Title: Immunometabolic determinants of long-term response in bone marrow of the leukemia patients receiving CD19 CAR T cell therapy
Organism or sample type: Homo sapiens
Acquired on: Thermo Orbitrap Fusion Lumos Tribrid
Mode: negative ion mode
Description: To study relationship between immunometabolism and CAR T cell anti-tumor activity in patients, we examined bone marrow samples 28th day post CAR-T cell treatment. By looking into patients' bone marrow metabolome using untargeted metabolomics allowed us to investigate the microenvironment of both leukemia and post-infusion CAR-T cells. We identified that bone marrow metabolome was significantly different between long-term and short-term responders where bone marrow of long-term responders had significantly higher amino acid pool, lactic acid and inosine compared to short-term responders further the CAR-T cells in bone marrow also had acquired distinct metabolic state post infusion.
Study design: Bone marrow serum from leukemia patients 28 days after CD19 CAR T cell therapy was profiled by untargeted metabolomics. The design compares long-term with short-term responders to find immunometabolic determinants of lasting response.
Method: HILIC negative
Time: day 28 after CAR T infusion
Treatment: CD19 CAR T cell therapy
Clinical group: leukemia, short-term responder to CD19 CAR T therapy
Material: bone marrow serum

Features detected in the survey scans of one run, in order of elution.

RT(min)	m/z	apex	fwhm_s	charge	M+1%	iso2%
0.04	290.9688	6.0e5	3	1	12	-
0.04	101.0608	5.9e5	2	-	-	-
0.04	305.0821	5.4e5	1	1	21	-
0.04	245.9837	4.5e5	34	1	14	-
0.04	341.9661	3.9e5	8	1	16	-
0.04	157.1234	3.9e5	3	-	-	-
0.04	161.9136	2.9e5	4	-	-	-
0.04	191.0198	2.9e5	19	-	-	-
0.04	121.0444	2.9e5	12	-	-	-
0.04	87.0451	2.8e5	2	-	-	-
0.04	195.0448	2.3e5	47	-	-	-
0.04	199.1704	2.3e5	3	-	-	-
0.04	137.0244	2.3e5	15	-	-	-
0.04	368.2420	1.3e5	2	-	-	-
0.04	115.0764	1.2e5	4	-	-	-
0.04	389.2911	1.2e5	4	-	-	-
0.04	299.9578	1.2e5	2	-	-	-
0.04	171.1390	1.0e5	6	-	-	-
0.04	271.9630	1.0e5	45	-	-	-
0.04	244.9759	9.7e4	2	-	-	-
0.04	432.9539	9.5e4	14	-	-	-
0.04	129.0921	8.4e4	2	-	-	-
0.04	139.0149	7.7e4	47	-	-	-
0.04	215.0513	7.6e4	3	-	-	-
0.05	269.2486	7.2e5	5	1	18	-
0.05	365.2674	6.5e5	5	1	24	-
0.05	337.2362	6.3e5	4	1	18	-
0.05	263.9399	6.3e5	47	1	15	-
0.05	379.2522	4.1e5	4	1	22	-
0.05	351.2208	3.4e5	3	-	-	-
0.05	241.2174	3.3e5	3	1	18	-
0.05	311.2957	2.7e5	6	1	22	-
0.05	201.9061	2.5e5	10	-	-	-
0.05	143.9914	2.3e5	47	-	-	-
0.05	282.2521	1.5e5	48	-	-	-
0.05	356.1716	1.5e5	47	-	-	-
0.05	417.3226	1.5e5	6	1	29	-
0.05	213.1860	1.3e5	3	-	-	-
0.05	143.1077	1.2e5	3	-	-	-
0.05	221.0307	1.1e5	27	-	-	-
0.05	146.0247	1.0e5	48	-	-	-
0.05	178.2955	7.1e4	8	-	-	-
0.06	117.0193	9.6e4	48	-	-	-
0.06	197.9632	8.6e4	47	-	-	-
0.07	256.9611	2.8e5	25	-	-	-
0.07	196.9943	2.7e5	47	-	-	-
0.07	144.0455	2.5e5	48	-	-	-
0.07	297.2799	1.3e5	7	-	-	-
0.07	292.8915	1.1e5	16	-	-	-
0.08	253.2174	1.6e5	48	-	-	-
0.08	76.9700	1.5e5	48	-	-	-
0.09	263.9498	4.0e5	46	-	-	-
0.09	232.9247	3.5e5	30	-	-	-
0.09	95.0251	2.5e5	48	-	-	-
0.09	113.9942	1.9e5	4	-	-	-
0.10	314.9280	8.7e4	29	-	-	-
0.10	269.0820	8.4e4	11	-	-	-
0.11	156.9909	1.1e5	48	-	-	-
0.12	254.9611	1.2e5	45	-	-	-
0.12	173.0042	7.3e4	45	-	-	-
0.13	114.0196	1.0e5	51	-	-	-
0.14	265.9468	1.3e5	47	-	-	-
0.14	166.0146	1.3e5	48	-	-	-
0.17	284.0833	1.2e5	48	-	-	-
0.20	116.9724	1.5e5	46	-	-	-
0.21	182.0319	9.8e4	47	-	-	-
0.22	92.9280	1.2e5	41	-	-	-
0.22	161.0455	1.0e5	48	-	-	-
0.24	155.0018	1.1e6	48	-	-	-
0.25	179.0381	5.0e5	48	-	-	-
0.25	136.9912	1.2e5	48	-	-	-
0.25	160.9354	9.1e4	46	-	-	-
0.25	217.0030	7.4e4	41	-	-	-
0.25	141.0218	6.8e4	44	-	-	-
0.26	113.9942	2.0e5	9	-	-	-
0.26	94.9251	8.4e4	41	-	-	-
0.27	124.1219	5.5e5	55	-	-	-
0.27	172.9579	3.9e5	46	-	-	-
0.27	154.9474	1.2e5	46	-	-	-
0.27	116.0717	1.1e5	53	-	-	-
0.27	287.9755	9.3e4	41	-	-	-
0.27	155.0714	7.3e4	48	-	-	-
0.31	121.0295	7.5e5	49	-	-	-
0.31	351.1345	1.1e5	45	-	-	-
0.32	223.1340	8.4e4	48	-	-	-
0.34	131.0349	1.1e5	41	-	-	-
0.35	90.0277	1.3e5	49	-	-	-
0.36	383.1432	7.3e4	44	-	-	-
0.38	313.2386	8.9e4	48	-	-	-
0.38	227.1653	8.6e4	48	-	-	-
0.38	120.0165	8.3e4	48	-	-	-
0.39	236.1054	1.1e6	48	-	-	-
0.39	221.1547	1.0e6	48	1	16	-
0.39	352.2131	2.3e5	48	-	-	-
0.39	313.1750	9.4e4	48	-	-	-
0.39	328.1685	8.9e4	44	-	-	-
0.39	311.1853	7.8e4	41	-	-	-
0.40	369.1274	9.4e4	44	-	-	-
0.40	119.9760	8.5e4	48	-	-	-
0.40	369.9975	6.7e4	47	-	-	-
